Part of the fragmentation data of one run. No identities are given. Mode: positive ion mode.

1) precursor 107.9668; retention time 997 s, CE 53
major [over 30%]: 63.000	72.081	92.002

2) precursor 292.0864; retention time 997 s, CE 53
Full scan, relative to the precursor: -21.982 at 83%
moderate [5 to 30%]: 60.019	92.001	156.011	189.098	265.817
major [over 30%]: 207.110	229.091

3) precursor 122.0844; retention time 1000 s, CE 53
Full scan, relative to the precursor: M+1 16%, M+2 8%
moderate [5 to 30%]: 50.650	50.874	63.572	75.420	83.375	106.316
major [over 30%]: 59.068	77.091

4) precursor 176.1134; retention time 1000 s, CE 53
moderate [5 to 30%]: 53.623	55.668	57.800	64.285	69.712	94.251	111.081	120.462	144.243	156.808
major [over 30%]: 129.105

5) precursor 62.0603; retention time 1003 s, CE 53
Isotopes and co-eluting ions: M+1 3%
moderate [5 to 30%]: 50.540	51.779	51.970	51.990	52.131	52.189	52.384	54.183	54.601	54.796	55.167	55.276	58.138	58.993	59.597	60.254
major [over 30%]: 62.060

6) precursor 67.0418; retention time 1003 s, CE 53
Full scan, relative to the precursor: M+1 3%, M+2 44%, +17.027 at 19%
major [over 30%]: 55.180	62.089

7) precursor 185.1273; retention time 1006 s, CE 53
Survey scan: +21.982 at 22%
minor [up to 5%]: 77.091	167.104
moderate [5 to 30%]: 64.050	122.085	138.106
major [over 30%]: 75.076	185.127

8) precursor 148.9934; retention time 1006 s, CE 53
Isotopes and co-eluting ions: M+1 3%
major [over 30%]: 81.988	92.003	99.017	102.082

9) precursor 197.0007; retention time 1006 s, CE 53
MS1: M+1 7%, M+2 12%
major [over 30%]: 53.027	60.057	63.018	72.937	92.001	109.063	130.858	132.959	150.969	156.072	172.212

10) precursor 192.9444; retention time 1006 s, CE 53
major [over 30%]: 55.733	62.135	68.823	90.811	94.684	130.946	152.066

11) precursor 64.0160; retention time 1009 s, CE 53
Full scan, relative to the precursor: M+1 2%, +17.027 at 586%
major [over 30%]: 51.021	64.018

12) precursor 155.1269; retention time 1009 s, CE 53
minor [up to 5%]: 72.071	86.071	155.128
moderate [5 to 30%]: 60.057	137.104
major [over 30%]: 90.095	114.066

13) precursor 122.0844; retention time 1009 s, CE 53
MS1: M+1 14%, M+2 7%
minor [up to 5%]: 79.055	95.050
moderate [5 to 30%]: 105.070	122.085
major [over 30%]: 75.076

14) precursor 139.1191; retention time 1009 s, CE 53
moderate [5 to 30%]: 51.012	88.938	121.040
major [over 30%]: 92.110

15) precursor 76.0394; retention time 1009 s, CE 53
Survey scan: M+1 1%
major [over 30%]: 58.065

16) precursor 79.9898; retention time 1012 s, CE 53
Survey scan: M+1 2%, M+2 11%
major [over 30%]: 53.450	61.384	68.610	70.120

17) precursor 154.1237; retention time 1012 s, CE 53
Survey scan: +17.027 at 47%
minor [up to 5%]: 71.068	137.105	154.123
moderate [5 to 30%]: 59.054	60.057	89.098	136.100	137.046
major [over 30%]: 89.092	90.095

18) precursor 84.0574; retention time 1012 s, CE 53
major [over 30%]: 56.050

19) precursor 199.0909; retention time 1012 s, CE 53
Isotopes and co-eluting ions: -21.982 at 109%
moderate [5 to 30%]: 74.097	84.876	194.084
major [over 30%]: 199.091

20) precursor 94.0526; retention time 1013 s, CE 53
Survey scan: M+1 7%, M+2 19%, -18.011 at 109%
major [over 30%]: 55.158	60.773	69.686	84.504	91.643	92.003

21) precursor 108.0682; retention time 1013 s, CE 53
major [over 30%]: 62.035	63.000	90.095	92.002

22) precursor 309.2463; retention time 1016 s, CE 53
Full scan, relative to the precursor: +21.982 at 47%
minor [up to 5%]: 72.071	80.948	254.039	268.831
moderate [5 to 30%]: 60.057	136.062	137.103
major [over 30%]: 90.095	155.127

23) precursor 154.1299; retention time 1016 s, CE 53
minor [up to 5%]: 71.068	137.103
moderate [5 to 30%]: 59.054	60.057	89.097	136.100
major [over 30%]: 89.091	90.095

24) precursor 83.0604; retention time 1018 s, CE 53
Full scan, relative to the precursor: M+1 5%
major [over 30%]: 65.772	83.060

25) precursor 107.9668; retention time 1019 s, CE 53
major [over 30%]: 60.057	60.999	63.000	67.042	90.095	92.001	100.940

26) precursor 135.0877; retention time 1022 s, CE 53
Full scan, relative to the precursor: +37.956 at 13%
moderate [5 to 30%]: 58.041	92.002	116.865
major [over 30%]: 59.068	88.079	135.088

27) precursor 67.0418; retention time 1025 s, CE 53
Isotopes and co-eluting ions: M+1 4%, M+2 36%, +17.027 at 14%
major [over 30%]: 55.148

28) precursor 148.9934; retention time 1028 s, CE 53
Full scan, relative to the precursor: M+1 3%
major [over 30%]: 55.005	63.949	92.000	92.005	107.967

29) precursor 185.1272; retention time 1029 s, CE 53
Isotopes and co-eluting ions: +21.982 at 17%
moderate [5 to 30%]: 64.050	87.888	121.015	122.085
major [over 30%]: 75.076	185.127

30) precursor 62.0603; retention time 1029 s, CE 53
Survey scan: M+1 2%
moderate [5 to 30%]: 53.557
major [over 30%]: 62.060

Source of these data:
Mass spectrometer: Thermo Q Exactive Orbitrap
Run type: blank
Study: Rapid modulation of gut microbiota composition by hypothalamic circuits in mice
